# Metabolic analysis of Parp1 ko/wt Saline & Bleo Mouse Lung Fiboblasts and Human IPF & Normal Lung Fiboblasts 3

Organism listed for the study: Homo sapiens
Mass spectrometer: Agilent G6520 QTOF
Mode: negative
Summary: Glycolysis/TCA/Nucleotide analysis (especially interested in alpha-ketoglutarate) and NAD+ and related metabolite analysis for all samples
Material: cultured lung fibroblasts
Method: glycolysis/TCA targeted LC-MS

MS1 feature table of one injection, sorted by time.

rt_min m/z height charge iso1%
15.48 285.100 1.0e3 - -
15.53 199.967 2.8e3 - -
15.53 483.009 7.5e2 - -
15.55 323.077 1.9e3 - -
15.57 608.054 1.5e3 - -
15.57 257.977 8.6e2 - -
15.57 503.009 7.6e2 - -
15.58 960.000 2.9e3 - -
15.58 376.944 1.7e3 - -
15.58 215.941 1.2e3 - -
15.58 983.995 1.1e3 - -
15.58 241.959 1.0e3 - -
15.58 135.030 9.3e2 - -
15.58 982.301 8.7e2 - -
15.60 481.984 2.7e3 - -
15.60 460.005 2.5e3 - -
15.60 161.994 2.4e3 - -
15.60 142.017 1.5e3 - -
15.60 623.003 1.1e3 - -
15.60 156.988 1.1e3 - -
15.60 607.025 1.1e3 - -
15.60 467.033 1.1e3 - -
15.60 378.939 9.8e2 - -
15.60 237.988 9.6e2 - -
15.60 1005.969 9.2e2 - -
15.60 624.021 9.0e2 - -
15.60 497.961 7.8e2 - -
15.60 1007.993 7.5e2 - -
15.60 581.954 7.3e2 - -
15.62 213.944 3.1e3 - -
15.62 222.014 3.0e3 - -
15.62 466.011 2.1e3 - -
15.62 289.118 1.7e3 - -
15.62 360.970 1.7e3 - -
15.62 219.978 1.2e3 - -
15.62 644.987 8.5e2 - -
15.62 539.949 7.7e2 - -
15.62 115.001 7.5e2 - -
15.63 185.057 1.6e3 - -
15.63 255.076 1.2e3 - -
15.63 342.068 9.8e2 - -
15.63 434.906 8.1e2 - -
15.65 249.033 1.3e3 - -
15.65 253.051 9.7e2 - -
15.67 177.968 1.0e3 - -
15.67 342.072 8.5e2 - -
15.67 253.048 8.3e2 - -
15.67 487.288 8.2e2 - -
15.67 299.006 7.5e2 - -
15.68 241.058 2.4e3 - -
15.68 260.089 9.1e2 - -
15.70 241.217 1.4e3 - -
15.70 171.103 8.2e2 - -
15.73 304.114 2.6e3 - -
15.73 208.936 9.0e2 - -
15.73 861.399 8.8e2 3 118
15.73 112.985 8.3e2 - -
15.75 208.983 9.9e2 - -
15.75 263.049 8.0e2 - -
15.77 862.402 7.4e2 - -
15.82 156.989 1.1e3 - -
15.82 171.137 9.6e2 - -
15.83 261.058 1.3e3 - -
15.85 984.006 1.2e3 - -
15.87 171.041 1.3e3 - -
15.87 960.520 9.6e2 - -
15.87 959.524 9.6e2 - -
15.88 134.894 2.0e3 - -
15.88 286.910 1.0e3 - -
15.88 129.020 1.0e3 - -
15.88 595.317 8.0e2 - -
15.88 623.346 7.5e2 - -
15.90 145.014 2.5e3 - -
15.90 455.084 2.1e3 - -
15.90 671.463 1.5e3 - -
15.90 253.217 8.4e2 - -
15.92 112.987 1.1e3 - -
15.92 619.429 1.1e3 - -
15.92 171.100 9.6e2 - -
15.92 235.179 7.1e2 - -
15.95 239.034 2.0e3 - -
15.95 648.465 1.4e3 - -
15.95 227.200 1.1e3 - -
15.95 723.494 1.1e3 - -
15.95 643.318 7.5e2 - -
15.95 124.007 7.4e2 - -
15.97 619.435 1.1e3 - -
15.98 249.036 1.7e3 - -
15.98 695.463 9.7e2 1 64
16.00 673.478 3.0e3 - -
16.00 232.924 1.8e3 - -
16.00 437.263 8.8e2 - -
16.02 129.018 7.6e2 - -
16.03 261.058 1.3e3 - -
16.03 435.250 7.7e2 - -
16.05 208.934 1.4e3 - -
16.05 674.482 1.3e3 - -
16.05 719.464 7.8e2 - -
16.05 194.944 7.2e2 - -
16.05 672.466 7.1e2 - -
